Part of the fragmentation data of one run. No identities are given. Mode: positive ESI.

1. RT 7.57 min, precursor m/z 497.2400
105.033 <47> 115.077 <100> 147.121 <64> 149.001 <41> 177.078 <41> 189.106 <38> 207.073 <54> 265.111 <48> 266.127 <52> 267.108 <36> 270.197 <53> 323.189 <37> 327.090 <57> 331.112 <65> 343.038 <42> 347.111 <38> 369.167 <51> 383.909 <43> 388.234 <41> 407.149 <64> 413.188 <41> 421.158 <43> 422.310 <62> 423.728 <42> 426.233 <41> 436.235 <43> 452.288 <47> 479.304 <53>

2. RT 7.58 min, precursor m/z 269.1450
79.060 <19> 81.071 <9> 95.084 <14> 103.057 <19> 105.073 <14> 119.088 <9> 121.038 <14> 121.068 <11> 123.120 <28> 135.113 <25> 142.090 <12> 143.085 <11> 145.105 <10> 146.109 <9> 149.025 <100> 151.147 <11> 169.089 <17> 198.127 <14> 199.116 <10> 199.141 <9> 212.155 <11> 213.147 <18> 226.156 <13> 227.165 <23> 239.165 <16> 241.183 <11> 252.173 <13> 254.157 <18>

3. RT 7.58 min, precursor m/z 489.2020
113.063 <16> 149.030 <19> 162.133 <19> 167.105 <18> 189.010 <34> 207.065 <14> 235.121 <14> 235.145 <20> 243.159 <16> 247.062 <65> 265.162 <15> 276.200 <24> 279.132 <15> 291.164 <15> 293.110 <16> 294.110 <24> 323.198 <21> 333.128 <15> 335.183 <15> 341.205 <100> 341.231 <27> 342.216 <36> 413.146 <12> 432.223 <12> 449.245 <18> 471.255 <18> 472.221 <23> 489.203 <22>

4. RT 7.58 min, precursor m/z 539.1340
87.043 <5> 87.049 <4> 149.022 <13> 149.031 <18> 189.024 <3> 207.062 <16> 207.075 <5> 247.062 <3> 265.109 <100> 266.112 <9> 293.105 <6> 305.103 <4> 305.115 <4> 315.131 <5> 376.217 <4> 391.196 <4> 453.115 <18> 453.131 <7> 454.112 <5> 454.131 <8>

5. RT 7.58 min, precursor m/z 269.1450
81.075 <33> 104.058 <51> 105.040 <71> 109.102 <84> 121.028 <53> 121.104 <36> 124.127 <70> 125.058 <36> 133.102 <35> 135.116 <35> 146.109 <32> 149.020 <47> 149.027 <100> 152.090 <32> 163.150 <51> 170.094 <57> 172.097 <34> 185.080 <48> 188.027 <33> 198.137 <32> 205.163 <45> 210.137 <82> 213.156 <78> 229.175 <49> 238.113 <63> 241.096 <33> 252.198 <36> 255.196 <40>

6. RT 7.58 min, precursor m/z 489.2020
85.099 <18> 99.044 <17> 118.033 <15> 139.114 <15> 145.099 <12> 193.109 <13> 207.064 <20> 225.090 <20> 247.059 <100> 247.077 <39> 265.103 <15> 281.113 <19> 301.037 <20> 301.119 <20> 305.113 <14> 305.152 <14> 341.214 <35> 345.203 <31> 353.083 <28> 360.194 <24> 420.774 <48> 431.995 <12> 448.206 <14> 455.192 <18> 467.712 <12> 472.304 <24> 480.213 <13> 489.199 <30>

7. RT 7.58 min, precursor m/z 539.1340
87.046 <6> 149.023 <21> 207.066 <15> 247.061 <5> 261.086 <4> 265.109 <100> 266.110 <11> 266.118 <6> 293.103 <16> 301.107 <4> 305.095 <4> 305.109 <4> 453.117 <23> 454.118 <4>

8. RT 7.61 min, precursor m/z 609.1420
149.021 <12> 149.028 <5> 157.049 <7> 207.070 <20> 229.049 <100> 230.058 <8> 247.058 <5> 247.101 <10> 265.113 <11> 313.151 <5> 355.084 <4> 363.118 <5> 385.102 <5> 395.070 <8> 403.109 <19> 413.125 <73> 414.128 <15> 421.138 <6> 421.151 <6> 435.103 <35> 435.120 <17> 436.111 <9> 461.143 <32> 461.160 <6> 462.156 <5> 471.172 <5> 523.129 <6> 551.116 <7>

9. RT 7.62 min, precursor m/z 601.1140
101.060 <8> 129.077 <4> 149.021 <5> 207.057 <5> 207.066 <6> 207.075 <5> 223.110 <4> 229.047 <17> 263.107 <7> 265.104 <10> 269.094 <4> 305.103 <31> 305.143 <4> 306.100 <5> 316.762 <4> 395.076 <28> 396.080 <4> 413.116 <4> 413.129 <5> 435.102 <7> 435.122 <14> 436.105 <4> 453.118 <100> 454.124 <29> 464.311 <4> 548.248 <5> 572.329 <7> 592.310 <4>

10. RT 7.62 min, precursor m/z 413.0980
100.116 <4> 107.087 <3> 121.031 <8> 149.024 <100> 150.030 <6> 158.005 <5> 186.042 <4> 189.046 <7> 189.057 <38> 207.061 <13> 207.069 <24> 208.072 <3> 275.136 <3> 286.186 <3> 287.053 <4> 288.071 <5> 297.038 <11> 297.051 <24> 298.038 <4> 311.286 <4> 325.108 <3> 331.240 <5> 355.080 <8> 355.106 <5> 372.178 <4>

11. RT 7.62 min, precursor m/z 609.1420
149.023 <7> 157.046 <5> 171.006 <6> 189.057 <6> 207.065 <15> 215.095 <5> 229.047 <100> 229.062 <21> 230.063 <11> 247.091 <8> 265.107 <12> 337.122 <5> 355.088 <11> 395.083 <6> 403.101 <13> 413.124 <58> 414.132 <6> 421.145 <8> 435.107 <39> 436.115 <7> 443.155 <7> 461.142 <56> 462.151 <15> 551.098 <5> 551.121 <13> 575.300 <6> 581.301 <5> 590.148 <5>

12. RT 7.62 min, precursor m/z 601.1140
171.068 <9> 177.108 <5> 207.055 <7> 207.070 <37> 221.121 <9> 229.048 <7> 247.064 <12> 249.105 <5> 265.102 <15> 265.115 <16> 305.101 <23> 305.119 <9> 306.117 <12> 376.342 <6> 395.070 <27> 395.083 <18> 413.121 <5> 414.128 <6> 435.092 <5> 436.300 <6> 453.113 <100> 453.138 <22> 454.110 <14> 454.139 <9> 487.265 <7> 492.996 <5> 564.813 <8> 573.293 <8>

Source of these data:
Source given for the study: cover crops
Preparation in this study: Root exudates analyzed by UPLC coupled to Xevo G2-XS Q-TOF mass spectrometer in fast DDA mode.
Material: root exudate
Data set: CoverCrop RootExudates LCMS/MS DDA
Keywords: cover crops
MassIVE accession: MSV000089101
